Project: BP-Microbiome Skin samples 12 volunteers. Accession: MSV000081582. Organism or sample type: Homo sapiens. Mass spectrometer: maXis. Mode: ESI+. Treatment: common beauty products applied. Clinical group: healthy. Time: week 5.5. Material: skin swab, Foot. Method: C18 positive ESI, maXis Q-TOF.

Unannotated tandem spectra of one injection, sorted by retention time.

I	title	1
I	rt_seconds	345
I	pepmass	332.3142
ProductMz & height \\
149.0584 & 999 \\
299.2600 & 666 \\
279.2312 & 518 \\
145.0983 & 380 \\
252.1401 & 360 \\
123.1176 & 344 \\
171.1021 & 333 \\
152.1160 & 328 \\
296.2275 & 312 \\
95.0798 & 296 \\
281.2666 & 296 \\
135.1205 & 291 \\
149.0958 & 291 \\
281.2404 & 285 \\
108.0867 & 254 \\
211.1615 & 248 \\
125.0952 & 238 \\
314.2959 & 233 \\
296.2950 & 227 \\
221.2276 & 211 \\
173.0893 & 201 \\
302.3100 & 201 \\
315.2517 & 190 \\
263.2319 & 185 \\
189.1073 & 159 \\
326.8130 & 143 \\
179.1410 & 122 \\
245.2215 & 79 \\

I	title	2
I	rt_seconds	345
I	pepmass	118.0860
ProductMz & height \\
118.0865 & 999 \\
100.0254 & 200 \\

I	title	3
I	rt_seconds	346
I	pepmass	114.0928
ProductMz & height \\
114.0908 & 999 \\
83.0784 & 264 \\
96.0807 & 164 \\
88.9348 & 127 \\

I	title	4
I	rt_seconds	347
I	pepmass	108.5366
ProductMz & height \\
98.5133 & 999 \\
87.0062 & 437 \\
86.0029 & 398 \\
99.5310 & 363 \\
97.5124 & 324 \\
96.1041 & 85 \\

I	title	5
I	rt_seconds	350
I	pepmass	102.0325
ProductMz & height \\
88.0245 & 999 \\
91.0261 & 290 \\
79.0144 & 98 \\
97.0242 & 98 \\

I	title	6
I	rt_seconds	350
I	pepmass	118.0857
ProductMz & height \\
118.0879 & 999 \\
107.0188 & 246 \\

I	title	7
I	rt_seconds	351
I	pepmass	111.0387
ProductMz & height \\
98.5098 & 999 \\
90.5223 & 318 \\
97.0340 & 234 \\
108.5150 & 219 \\
91.0014 & 140 \\
99.0259 & 68 \\
90.7267 & 52 \\

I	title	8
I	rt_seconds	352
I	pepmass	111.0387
ProductMz & height \\
99.0150 & 999 \\
96.0086 & 986 \\
100.0294 & 730 \\
87.0036 & 666 \\
88.0204 & 474 \\

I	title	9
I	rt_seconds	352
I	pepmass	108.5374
ProductMz & height \\
87.0069 & 999 \\
98.0156 & 893 \\
99.0120 & 773 \\

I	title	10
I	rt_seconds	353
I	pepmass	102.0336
ProductMz & height \\
97.0261 & 999 \\
84.9615 & 390 \\
81.0149 & 359 \\
88.0213 & 286 \\
89.1168 & 151 \\

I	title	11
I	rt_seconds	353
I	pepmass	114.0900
ProductMz & height \\
114.0909 & 999 \\
94.0475 & 415 \\
94.7505 & 30 \\

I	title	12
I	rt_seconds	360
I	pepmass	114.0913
ProductMz & height \\
114.0903 & 999 \\
113.9065 & 287 \\
114.0487 & 208 \\
113.1017 & 176 \\

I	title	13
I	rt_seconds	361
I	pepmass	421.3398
ProductMz & height \\
421.3338 & 999 \\
318.2807 & 566 \\
296.3016 & 557 \\
404.3172 & 539 \\
357.1489 & 504 \\
397.3721 & 495 \\
211.2047 & 469 \\
355.1493 & 442 \\
405.3008 & 416 \\
287.0334 & 389 \\
258.1093 & 371 \\
364.3340 & 354 \\
395.7253 & 354 \\
217.1336 & 345 \\
363.3443 & 345 \\
346.2002 & 336 \\
393.2457 & 327 \\
381.7800 & 283 \\
419.2627 & 283 \\
337.2156 & 256 \\
405.1451 & 248 \\
416.9051 & 115 \\

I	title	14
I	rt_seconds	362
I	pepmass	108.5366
ProductMz & height \\
98.5111 & 999 \\
98.0115 & 478 \\
98.5259 & 169 \\

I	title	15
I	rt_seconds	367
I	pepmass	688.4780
ProductMz & height \\
127.1111 & 999 \\
447.3024 & 537 \\
227.2000 & 529 \\
466.2977 & 485 \\
393.2264 & 477 \\
477.1868 & 462 \\
607.0970 & 440 \\
653.4685 & 425 \\
81.0346 & 410 \\
117.0984 & 410 \\
530.0380 & 410 \\
651.4086 & 403 \\
225.1120 & 395 \\
253.1671 & 395 \\
485.2543 & 388 \\
672.4043 & 388 \\
382.2389 & 380 \\
544.3300 & 380 \\
631.4100 & 373 \\
279.2001 & 365 \\
285.2246 & 365 \\
199.1133 & 358 \\
133.0603 & 350 \\
274.2793 & 350 \\
431.0309 & 350 \\
639.0657 & 343 \\
671.4581 & 343 \\
605.4230 & 336 \\
177.1299 & 328 \\
275.9312 & 328 \\
121.0988 & 320 \\
160.0505 & 320 \\
243.1775 & 313 \\
387.2808 & 313 \\
498.7869 & 313 \\
545.3509 & 313 \\

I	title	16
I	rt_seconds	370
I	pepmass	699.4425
ProductMz & height \\
699.4409 & 999 \\
227.1287 & 206 \\
551.4305 & 198 \\
151.1173 & 176 \\
306.1866 & 174 \\
311.2513 & 158 \\
578.0159 & 158 \\
359.1091 & 147 \\
661.4250 & 144 \\
661.2205 & 142 \\
635.4423 & 139 \\
252.2032 & 136 \\
267.1685 & 136 \\
333.2303 & 136 \\
335.2292 & 136 \\
275.1227 & 134 \\
488.3024 & 131 \\
296.0725 & 128 \\
390.3460 & 128 \\
133.0883 & 125 \\
249.0937 & 125 \\
511.3269 & 123 \\
436.2965 & 118 \\
688.3141 & 112 \\
416.2521 & 110 \\
447.3586 & 110 \\
325.2121 & 107 \\
509.0818 & 107 \\
429.1590 & 104 \\
475.3385 & 104 \\
606.4308 & 104 \\
591.2242 & 102 \\
545.2903 & 99 \\
629.4830 & 99 \\
257.1873 & 96 \\
621.0673 & 96 \\

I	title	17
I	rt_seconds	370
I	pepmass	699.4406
ProductMz & height \\
699.4363 & 999 \\
457.2201 & 432 \\
697.4363 & 338 \\
492.8154 & 324 \\
153.0934 & 283 \\
125.9773 & 270 \\
374.9091 & 266 \\
231.1711 & 252 \\
616.8288 & 252 \\
319.1214 & 234 \\
323.2076 & 234 \\
227.2106 & 230 \\
285.1003 & 230 \\
373.0254 & 225 \\
453.2924 & 225 \\
172.1151 & 220 \\
223.1507 & 220 \\
265.1544 & 220 \\
677.4052 & 220 \\
271.2357 & 216 \\
315.1105 & 211 \\
387.0889 & 211 \\
620.3491 & 207 \\
189.1264 & 203 \\
505.1512 & 203 \\
439.2746 & 198 \\
599.1779 & 198 \\
101.0699 & 194 \\
123.1154 & 194 \\
401.1299 & 194 \\
393.2578 & 189 \\
407.0161 & 189 \\
652.3761 & 189 \\
369.2608 & 185 \\
485.3198 & 185 \\
696.4428 & 185 \\

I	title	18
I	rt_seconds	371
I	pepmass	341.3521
ProductMz & height \\
296.2933 & 999 \\
115.0722 & 495 \\
341.3510 & 486 \\
307.2659 & 423 \\
297.2952 & 387 \\
289.0782 & 351 \\
296.3360 & 342 \\
168.9170 & 225 \\
151.1124 & 207 \\
297.7372 & 171 \\
300.2534 & 126 \\

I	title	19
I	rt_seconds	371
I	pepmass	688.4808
ProductMz & height \\
227.2036 & 999 \\
594.3314 & 447 \\
628.8696 & 411 \\
141.0915 & 355 \\
526.2139 & 349 \\
203.1278 & 337 \\
299.1247 & 337 \\
307.2380 & 337 \\
343.1813 & 337 \\
448.3455 & 337 \\
253.1259 & 331 \\
319.1462 & 331 \\
338.1071 & 319 \\
367.2503 & 319 \\
420.2811 & 319 \\
501.2271 & 319 \\
431.3980 & 313 \\
486.8626 & 313 \\
635.4623 & 313 \\
167.1004 & 306 \\
411.1494 & 306 \\
455.9330 & 300 \\
105.0658 & 294 \\
153.0934 & 294 \\
227.1387 & 294 \\
309.1785 & 294 \\
484.3174 & 294 \\
688.4771 & 294 \\
650.6407 & 288 \\
439.2912 & 282 \\
501.3052 & 282 \\
672.4720 & 282 \\
445.2654 & 276 \\
671.4618 & 276 \\
681.0992 & 276 \\
214.0310 & 270 \\

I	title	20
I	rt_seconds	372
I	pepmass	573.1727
ProductMz & height \\
573.1755 & 999 \\
188.1025 & 92 \\
153.0909 & 90 \\
413.2157 & 90 \\
103.0743 & 83 \\
337.8840 & 83 \\
87.0421 & 82 \\
245.1495 & 81 \\
183.1354 & 79 \\
227.1968 & 79 \\
374.2357 & 78 \\
243.1486 & 77 \\
512.3476 & 77 \\
554.8526 & 77 \\
152.0718 & 74 \\
550.1472 & 74 \\
102.0656 & 73 \\
356.9499 & 71 \\
540.9954 & 71 \\
183.1005 & 69 \\
365.1351 & 69 \\
458.2194 & 66 \\
528.3912 & 66 \\
83.0458 & 65 \\
315.1316 & 65 \\
376.1109 & 65 \\
388.4589 & 63 \\
571.3058 & 63 \\
193.0836 & 62 \\
204.1092 & 62 \\
171.1124 & 61 \\
453.2964 & 61 \\
553.4020 & 61 \\
571.0873 & 61 \\
234.0909 & 59 \\
261.1106 & 59 \\

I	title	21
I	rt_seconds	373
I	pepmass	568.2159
ProductMz & height \\
149.0594 & 999 \\
193.0880 & 667 \\
341.1075 & 556 \\
227.1806 & 305 \\
565.3536 & 300 \\
193.1223 & 291 \\
238.9766 & 291 \\
326.1736 & 278 \\
149.0957 & 264 \\
381.1784 & 264 \\
145.9761 & 255 \\
342.1038 & 246 \\
140.0653 & 242 \\
342.1546 & 237 \\
313.2043 & 229 \\
353.2003 & 229 \\
385.1280 & 229 \\
124.0790 & 224 \\
359.1091 & 224 \\
532.1635 & 220 \\
538.4554 & 220 \\
360.8931 & 211 \\
365.7090 & 211 \\
534.1326 & 211 \\
150.0634 & 197 \\
241.1388 & 197 \\
449.1709 & 197 \\
551.0710 & 193 \\
207.0965 & 188 \\
177.1669 & 175 \\
487.3627 & 170 \\
243.1991 & 166 \\
105.0536 & 161 \\
289.2201 & 161 \\
529.3286 & 161 \\
463.3059 & 157 \\

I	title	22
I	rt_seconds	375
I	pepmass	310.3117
ProductMz & height \\
310.3127 & 999 \\
292.2972 & 297 \\
250.9451 & 199 \\
92.0570 & 195 \\
189.0089 & 185 \\
250.2591 & 174 \\
165.1685 & 170 \\
293.1756 & 159 \\
280.2906 & 152 \\
155.9078 & 141 \\
268.2613 & 130 \\
233.1339 & 127 \\
289.7207 & 116 \\
294.1806 & 112 \\
277.2238 & 72 \\
294.6888 & 69 \\
307.1057 & 58 \\

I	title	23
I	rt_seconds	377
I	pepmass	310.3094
ProductMz & height \\
265.2289 & 999 \\
293.2037 & 870 \\
219.8695 & 838 \\
293.1818 & 790 \\
281.3065 & 774 \\
240.0873 & 741 \\
291.1233 & 741 \\
193.1583 & 677 \\
290.8859 & 677 \\
254.0249 & 661 \\
135.1182 & 644 \\
293.1896 & 644 \\
244.1332 & 532 \\
109.1038 & 516 \\
179.1703 & 306 \\

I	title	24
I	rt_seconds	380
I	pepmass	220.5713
ProductMz & height \\
209.0656 & 999 \\
200.0596 & 614 \\
81.0292 & 540 \\
211.1557 & 516 \\
159.0560 & 500 \\
95.0448 & 426 \\
105.0320 & 418 \\
218.0633 & 401 \\
216.0249 & 385 \\
215.0210 & 229 \\
209.1873 & 164 \\

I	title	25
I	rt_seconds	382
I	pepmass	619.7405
ProductMz & height \\
133.0878 & 999 \\
374.2703 & 633 \\
99.9041 & 591 \\
213.1333 & 583 \\
615.7232 & 575 \\
429.1259 & 558 \\
213.0839 & 541 \\
619.7341 & 541 \\
177.1033 & 524 \\
333.2157 & 524 \\
596.3005 & 524 \\
159.1137 & 516 \\
295.2145 & 500 \\
143.1033 & 483 \\
191.1713 & 483 \\
321.2449 & 483 \\
257.1712 & 466 \\
440.2583 & 466 \\
572.6847 & 466 \\
203.0711 & 458 \\
121.1009 & 450 \\
305.8979 & 450 \\
434.2309 & 441 \\
596.3782 & 441 \\
117.0897 & 433 \\
217.1073 & 425 \\
261.1491 & 425 \\
583.4242 & 425 \\
228.8977 & 416 \\
471.3809 & 416 \\
242.1400 & 408 \\
334.2434 & 408 \\
614.0964 & 400 \\
617.3817 & 391 \\
186.0307 & 375 \\
295.1052 & 375 \\

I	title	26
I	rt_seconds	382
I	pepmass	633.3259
ProductMz & height \\
633.3248 & 999 \\
336.2454 & 349 \\
133.0854 & 335 \\
300.8531 & 320 \\
177.1272 & 297 \\
309.1924 & 297 \\
119.0462 & 292 \\
245.1374 & 292 \\
109.0664 & 283 \\
408.2602 & 283 \\
233.2249 & 278 \\
522.2994 & 273 \\
263.1963 & 269 \\
366.2985 & 269 \\
429.2989 & 259 \\
407.3048 & 250 \\
432.2903 & 250 \\
243.1463 & 245 \\
419.2425 & 240 \\
279.1600 & 236 \\
311.7072 & 231 \\
259.1580 & 221 \\
229.1564 & 217 \\
230.1626 & 217 \\
502.7234 & 217 \\
532.9111 & 212 \\
631.2847 & 212 \\
149.0909 & 198 \\
513.3680 & 193 \\
576.3154 & 193 \\
339.1569 & 189 \\
425.0628 & 179 \\
579.3307 & 174 \\
293.2095 & 170 \\
381.2521 & 170 \\
171.9664 & 151 \\

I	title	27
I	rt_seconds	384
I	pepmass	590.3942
ProductMz & height \\
133.0855 & 999 \\
155.0997 & 974 \\
563.1770 & 913 \\
207.1367 & 901 \\
177.1511 & 877 \\
300.8671 & 865 \\
102.0677 & 816 \\
293.2540 & 816 \\
511.4170 & 755 \\
239.0919 & 719 \\
437.2065 & 719 \\
237.0752 & 694 \\
336.2711 & 682 \\
587.6770 & 682 \\
435.1721 & 670 \\
585.0391 & 657 \\
207.0366 & 645 \\
227.1238 & 645 \\
331.2050 & 645 \\
315.2236 & 621 \\
529.1002 & 621 \\
113.0637 & 609 \\
194.0740 & 585 \\
221.1330 & 572 \\
264.0777 & 572 \\
330.7746 & 560 \\
485.3419 & 560 \\
585.3901 & 560 \\
587.3638 & 560 \\
301.1740 & 548 \\
535.3603 & 548 \\
529.7817 & 524 \\
531.2495 & 524 \\
574.3752 & 524 \\
193.9771 & 512 \\
539.2495 & 512 \\

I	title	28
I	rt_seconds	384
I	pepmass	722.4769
ProductMz & height \\
722.4799 & 999 \\
133.0850 & 696 \\
713.9710 & 511 \\
641.0923 & 482 \\
166.0895 & 476 \\
687.4903 & 446 \\
705.4389 & 434 \\
229.1264 & 387 \\
330.7365 & 387 \\
289.2438 & 380 \\
719.4667 & 380 \\
714.4812 & 375 \\
117.0876 & 363 \\
184.0823 & 363 \\
329.7412 & 357 \\
243.1619 & 339 \\
307.2137 & 333 \\
497.2561 & 333 \\
163.0750 & 327 \\
221.1317 & 327 \\
423.3228 & 327 \\
530.7840 & 327 \\
715.2604 & 327 \\
146.0938 & 321 \\
316.9871 & 309 \\
403.2668 & 309 \\
291.2386 & 303 \\
453.1400 & 303 \\
636.3195 & 303 \\
716.5423 & 303 \\
247.1397 & 291 \\
653.3615 & 291 \\
209.1183 & 280 \\
317.7095 & 280 \\
654.0121 & 280 \\
239.1518 & 274 \\

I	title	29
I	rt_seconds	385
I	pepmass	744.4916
ProductMz & height \\
744.4998 & 999 \\
133.0872 & 488 \\
735.9890 & 398 \\
247.2035 & 394 \\
330.7455 & 308 \\
270.1270 & 297 \\
556.4132 & 285 \\
379.2751 & 269 \\
310.2245 & 254 \\
209.1155 & 246 \\
569.3121 & 246 \\
539.2907 & 242 \\
736.4769 & 242 \\
131.0668 & 238 \\
178.1128 & 238 \\
293.2232 & 238 \\
741.4390 & 238 \\
164.1022 & 234 \\
541.8051 & 230 \\
384.2469 & 222 \\
232.1363 & 219 \\
419.3199 & 219 \\
502.3671 & 219 \\
677.3638 & 215 \\
261.1460 & 211 \\
722.9742 & 207 \\
425.2104 & 203 \\
157.1140 & 199 \\
407.1983 & 199 \\
730.4500 & 199 \\
221.1773 & 195 \\
565.3206 & 195 \\
248.2066 & 191 \\
663.3640 & 191 \\
177.1155 & 187 \\
221.1387 & 187 \\

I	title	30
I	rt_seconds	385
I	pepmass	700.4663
ProductMz & height \\
700.4637 & 999 \\
121.0646 & 360 \\
89.0586 & 323 \\
691.9418 & 316 \\
692.4627 & 312 \\
237.1393 & 254 \\
496.8041 & 240 \\
107.0825 & 233 \\
247.2028 & 233 \\
696.8574 & 233 \\
147.0782 & 206 \\
166.0932 & 206 \\
664.4192 & 206 \\
306.1727 & 203 \\
356.2217 & 203 \\
227.1305 & 199 \\
511.2010 & 199 \\
133.0857 & 196 \\
177.1219 & 196 \\
545.3832 & 196 \\
225.1895 & 189 \\
693.4557 & 189 \\
311.1636 & 182 \\
398.9471 & 182 \\
182.0771 & 179 \\
384.8745 & 179 \\
165.0892 & 175 \\
692.9585 & 175 \\
332.0411 & 172 \\
455.3389 & 172 \\
579.3787 & 172 \\
593.3625 & 165 \\
623.4476 & 165 \\
697.4283 & 165 \\
300.1467 & 161 \\
311.3004 & 161 \\

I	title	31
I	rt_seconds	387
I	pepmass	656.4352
ProductMz & height \\
647.9332 & 999 \\
121.0665 & 642 \\
648.4263 & 626 \\
87.0439 & 602 \\
344.2353 & 602 \\
283.2202 & 579 \\
575.4099 & 579 \\
203.0682 & 555 \\
625.9067 & 547 \\
440.7172 & 531 \\
425.3497 & 515 \\
144.0847 & 500 \\
352.7445 & 491 \\
576.4276 & 475 \\
563.3652 & 460 \\
133.0871 & 452 \\
251.1812 & 452 \\
147.0781 & 444 \\
418.7948 & 444 \\
539.3136 & 444 \\
654.3932 & 436 \\
125.0974 & 428 \\
265.1737 & 420 \\
321.0703 & 420 \\
598.9831 & 420 \\
216.1505 & 412 \\
292.2334 & 412 \\
305.2272 & 412 \\
181.1206 & 404 \\
188.0998 & 404 \\
343.2070 & 404 \\
640.4229 & 404 \\
149.0933 & 396 \\
231.1862 & 396 \\
165.0968 & 388 \\
330.7382 & 388 \\

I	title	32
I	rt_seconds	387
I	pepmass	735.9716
ProductMz & height \\
133.0851 & 999 \\
177.1152 & 640 \\
124.0811 & 623 \\
543.1800 & 623 \\
353.7646 & 538 \\
453.3218 & 521 \\
166.0920 & 512 \\
733.5495 & 504 \\
701.3879 & 495 \\
635.2717 & 487 \\
259.1259 & 478 \\
340.8724 & 478 \\
275.1324 & 461 \\
372.2386 & 461 \\
419.2831 & 452 \\
589.0749 & 452 \\
471.1650 & 435 \\
371.2612 & 427 \\
395.1837 & 427 \\
731.9118 & 410 \\
283.0362 & 401 \\
483.1062 & 401 \\
634.4152 & 401 \\
451.4656 & 393 \\
475.2083 & 393 \\
306.1865 & 376 \\
353.2151 & 376 \\
603.0330 & 359 \\
455.3630 & 350 \\
453.1652 & 341 \\
475.3036 & 333 \\
658.5290 & 333 \\
732.5541 & 333 \\
735.9779 & 333 \\
559.3147 & 324 \\
167.0747 & 316 \\

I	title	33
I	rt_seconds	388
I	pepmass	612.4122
ProductMz & height \\
133.0848 & 999 \\
612.4094 & 818 \\
89.0617 & 631 \\
247.2035 & 625 \\
603.9015 & 561 \\
166.0921 & 502 \\
488.3069 & 467 \\
125.0953 & 438 \\
243.1527 & 409 \\
132.0737 & 397 \\
610.4574 & 397 \\
597.4421 & 391 \\
147.0806 & 386 \\
183.0979 & 386 \\
127.0730 & 374 \\
177.1129 & 374 \\
605.3837 & 374 \\
241.2191 & 368 \\
252.1748 & 368 \\
109.0312 & 362 \\
357.7129 & 356 \\
540.8246 & 356 \\
604.8996 & 356 \\
442.0874 & 339 \\
554.2772 & 339 \\
543.3008 & 333 \\
225.0911 & 327 \\
227.2017 & 327 \\
518.8253 & 327 \\
541.8098 & 327 \\
579.4050 & 327 \\
121.0613 & 321 \\
207.1338 & 321 \\
235.1355 & 321 \\
327.1869 & 321 \\
328.0181 & 321 \\

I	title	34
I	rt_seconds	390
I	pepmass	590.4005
ProductMz & height \\
590.3943 & 999 \\
133.0842 & 787 \\
342.0481 & 582 \\
291.2353 & 562 \\
227.1208 & 496 \\
395.2077 & 496 \\
441.4063 & 457 \\
582.3857 & 450 \\
519.3190 & 437 \\
175.1090 & 430 \\
275.1557 & 417 \\
407.1726 & 410 \\
512.7935 & 404 \\
283.2639 & 390 \\
239.1580 & 384 \\
545.3137 & 364 \\
279.1635 & 357 \\
387.2416 & 357 \\
355.7267 & 351 \\
581.8784 & 351 \\
582.8964 & 331 \\
91.0602 & 324 \\
303.2336 & 324 \\
431.3197 & 324 \\
509.4044 & 324 \\
523.8364 & 318 \\
574.4131 & 318 \\
587.3203 & 318 \\
292.2267 & 311 \\
423.1798 & 311 \\
147.0782 & 298 \\
399.7576 & 298 \\
121.0616 & 291 \\
165.0842 & 284 \\
247.1992 & 284 \\
178.1632 & 278 \\

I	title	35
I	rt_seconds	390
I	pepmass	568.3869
ProductMz & height \\
227.1978 & 999 \\
133.0849 & 624 \\
568.3808 & 593 \\
352.7522 & 536 \\
487.3548 & 510 \\
559.8731 & 510 \\
553.3885 & 484 \\
175.1064 & 453 \\
333.2231 & 385 \\
195.1194 & 317 \\
441.1057 & 317 \\
89.0607 & 312 \\
117.0898 & 302 \\
560.3710 & 302 \\
345.8122 & 297 \\
435.3586 & 291 \\
301.1946 & 281 \\
478.9166 & 276 \\
177.1114 & 270 \\
125.0330 & 265 \\
309.1925 & 265 \\
399.3126 & 265 \\
128.9849 & 260 \\
282.8458 & 260 \\
531.3555 & 255 \\
390.1693 & 250 \\
291.1980 & 245 \\
324.1376 & 245 \\
499.2619 & 245 \\
205.0846 & 239 \\
375.2557 & 239 \\
453.2205 & 234 \\
536.3311 & 229 \\
565.3397 & 229 \\
301.1429 & 224 \\
316.1524 & 224 \\

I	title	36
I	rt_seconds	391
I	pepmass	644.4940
ProductMz & height \\
644.4880 & 999 \\
401.2216 & 534 \\
75.0591 & 511 \\
166.9104 & 480 \\
343.2882 & 465 \\
595.4212 & 442 \\
423.8057 & 420 \\
603.3165 & 420 \\
341.2507 & 412 \\
616.0294 & 412 \\
593.3773 & 397 \\
594.3897 & 397 \\
140.0756 & 381 \\
327.1689 & 381 \\
267.1425 & 374 \\
561.4044 & 374 \\
137.1314 & 366 \\
415.3077 & 366 \\
437.3062 & 366 \\
610.4076 & 366 \\
583.4388 & 359 \\
590.3304 & 359 \\
133.0910 & 343 \\
209.0839 & 343 \\
433.3534 & 343 \\
365.2797 & 336 \\
368.3026 & 336 \\
389.2589 & 328 \\
423.2738 & 320 \\
642.4774 & 305 \\
349.1770 & 297 \\
360.2855 & 297 \\
395.2077 & 297 \\
642.0593 & 297 \\
159.1213 & 290 \\
197.0931 & 290 \\

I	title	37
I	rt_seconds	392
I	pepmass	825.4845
ProductMz & height \\
227.1294 & 999 \\
245.1357 & 612 \\
502.3881 & 444 \\
313.2736 & 387 \\
265.1642 & 348 \\
233.2007 & 321 \\
178.1181 & 304 \\
791.5455 & 299 \\
91.0432 & 286 \\
311.2969 & 286 \\
371.3074 & 277 \\
227.1597 & 269 \\
246.1345 & 269 \\
263.8935 & 269 \\
607.4643 & 269 \\
154.0962 & 264 \\
503.3836 & 260 \\
245.8976 & 255 \\
459.3140 & 255 \\
266.8859 & 251 \\
337.8989 & 251 \\
822.6169 & 251 \\
392.2218 & 246 \\
177.1114 & 238 \\
247.1492 & 238 \\
267.1198 & 238 \\
380.2437 & 233 \\
171.1073 & 229 \\
485.3813 & 229 \\
189.1101 & 224 \\
528.1266 & 224 \\
581.3568 & 224 \\
452.2012 & 220 \\
556.2587 & 216 \\
190.1257 & 211 \\
413.1836 & 211 \\

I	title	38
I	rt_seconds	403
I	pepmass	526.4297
ProductMz & height \\
227.1264 & 999 \\
89.0586 & 787 \\
509.4075 & 770 \\
356.3043 & 567 \\
211.1384 & 559 \\
247.1710 & 559 \\
309.1974 & 559 \\
512.3478 & 559 \\
445.1941 & 542 \\
510.4057 & 542 \\
184.0783 & 508 \\
199.1216 & 500 \\
140.0638 & 491 \\
177.1128 & 491 \\
260.1575 & 482 \\
390.0710 & 474 \\
441.9744 & 474 \\
291.2657 & 457 \\
298.8325 & 449 \\
247.2179 & 440 \\
111.1168 & 432 \\
133.0831 & 432 \\
193.1196 & 432 \\
382.3359 & 432 \\
282.2209 & 415 \\
327.1976 & 415 \\
505.2852 & 406 \\
409.2490 & 398 \\
265.1576 & 381 \\
286.9460 & 381 \\
373.1867 & 381 \\
383.1858 & 381 \\
293.2130 & 372 \\
245.1343 & 364 \\
524.3323 & 364 \\
369.2798 & 355 \\

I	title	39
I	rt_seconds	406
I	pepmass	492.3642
ProductMz & height \\
483.8479 & 999 \\
133.0842 & 962 \\
252.1718 & 733 \\
464.7837 & 697 \\
177.1167 & 623 \\
281.8939 & 614 \\
419.2225 & 578 \\
289.1663 & 541 \\
99.1130 & 513 \\
139.1080 & 513 \\
451.3774 & 513 \\
109.0998 & 504 \\
475.3865 & 504 \\
467.3072 & 486 \\
404.2258 & 467 \\
347.2112 & 449 \\
102.0697 & 440 \\
241.2254 & 440 \\
243.1559 & 431 \\
383.1724 & 422 \\
158.9634 & 412 \\
220.9351 & 412 \\
409.1086 & 412 \\
209.1156 & 394 \\
261.1398 & 394 \\
348.7130 & 385 \\
195.1223 & 376 \\
284.2150 & 367 \\
295.1533 & 358 \\
318.8482 & 358 \\
390.0321 & 358 \\
366.9154 & 348 \\
378.2192 & 339 \\
490.3695 & 330 \\
385.1712 & 321 \\
449.1123 & 321 \\

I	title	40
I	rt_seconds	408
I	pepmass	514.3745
ProductMz & height \\
506.3661 & 999 \\
133.0888 & 528 \\
326.3389 & 405 \\
140.0709 & 394 \\
508.3474 & 353 \\
505.8978 & 348 \\
199.1273 & 343 \\
484.3438 & 343 \\
406.2426 & 338 \\
239.1672 & 318 \\
243.1527 & 318 \\
110.1049 & 297 \\
397.9274 & 292 \\
371.2193 & 282 \\
221.1330 & 277 \\
171.1359 & 271 \\
218.1162 & 266 \\
414.7694 & 266 \\
512.4109 & 261 \\
265.1594 & 256 \\
415.2551 & 256 \\
171.0657 & 251 \\
239.1456 & 251 \\
441.2769 & 251 \\
508.8487 & 251 \\
216.0133 & 246 \\
441.3646 & 241 \\
217.1455 & 236 \\
495.4010 & 236 \\
139.1431 & 230 \\
271.2574 & 230 \\
89.0567 & 225 \\
493.3497 & 220 \\
246.1470 & 215 \\
347.1740 & 215 \\
111.1253 & 210 \\
